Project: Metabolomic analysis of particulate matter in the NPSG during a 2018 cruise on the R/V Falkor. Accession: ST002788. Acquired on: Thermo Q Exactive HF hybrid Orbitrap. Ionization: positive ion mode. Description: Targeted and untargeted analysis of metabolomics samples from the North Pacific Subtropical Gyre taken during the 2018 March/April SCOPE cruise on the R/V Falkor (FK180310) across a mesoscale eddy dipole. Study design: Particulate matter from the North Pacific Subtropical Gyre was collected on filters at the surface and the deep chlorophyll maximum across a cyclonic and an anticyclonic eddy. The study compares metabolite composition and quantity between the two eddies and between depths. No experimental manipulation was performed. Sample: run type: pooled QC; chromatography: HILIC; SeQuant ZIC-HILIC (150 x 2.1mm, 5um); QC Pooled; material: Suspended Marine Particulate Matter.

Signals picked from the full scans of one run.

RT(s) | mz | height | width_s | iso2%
1185 | 161.096 | 4.1e4 | 76 | -
1185 | 224.988 | 4.0e4 | 49 | -
1186 | 195.975 | 1.8e5 | 76 | -
1186 | 221.987 | 8.8e4 | 16 | -
1186 | 267.977 | 6.8e4 | 42 | -
1186 | 103.087 | 5.8e4 | 10 | -
1186 | 221.023 | 1.4e5 | 92 | 32
1186 | 223.987 | 1.2e5 | 77 | -
1186 | 179.997 | 9.9e4 | 60 | -
1186 | 196.974 | 9.2e4 | 13 | -
1186 | 225.984 | 4.1e4 | 61 | -
1187 | 220.920 | 2.0e5 | 19 | -
1187 | 154.948 | 1.1e5 | 66 | -
1188 | 261.946 | 9.4e4 | 13 | -
1188 | 164.034 | 4.7e4 | 17 | -
1188 | 179.964 | 4.1e4 | 9 | -
1188 | 223.954 | 3.9e4 | 14 | -
1189 | 219.989 | 2.7e5 | 20 | -
1190 | 100.988 | 3.8e4 | 6 | -
1191 | 178.963 | 1.7e5 | 22 | -
1191 | 222.953 | 1.4e5 | 21 | -
1191 | 165.031 | 6.8e4 | 20 | -
1191 | 219.956 | 6.5e4 | 5 | -
1192 | 95.049 | 7.5e4 | 15 | -
1192 | 327.141 | 6.1e4 | 6 | -
1192 | 289.958 | 5.3e4 | 22 | -
1192 | 220.953 | 4.8e4 | 14 | -
1193 | 165.012 | 1.7e5 | 24 | -
1193 | 286.924 | 1.6e5 | 14 | -
1193 | 89.108 | 1.0e5 | 40 | -
1193 | 204.942 | 6.7e4 | 16 | -
1193 | 150.001 | 6.3e4 | 22 | -
1194 | 80.980 | 3.0e5 | 26 | -
1194 | 260.912 | 2.3e5 | 19 | -
1194 | 218.955 | 1.7e5 | 23 | -
1194 | 140.017 | 1.4e5 | 32 | -
1194 | 288.924 | 1.2e5 | 13 | -
1194 | 82.978 | 4.8e4 | 11 | -
1194 | 168.102 | 4.6e4 | 22 | -
1195 | 285.928 | 1.7e5 | 15 | -
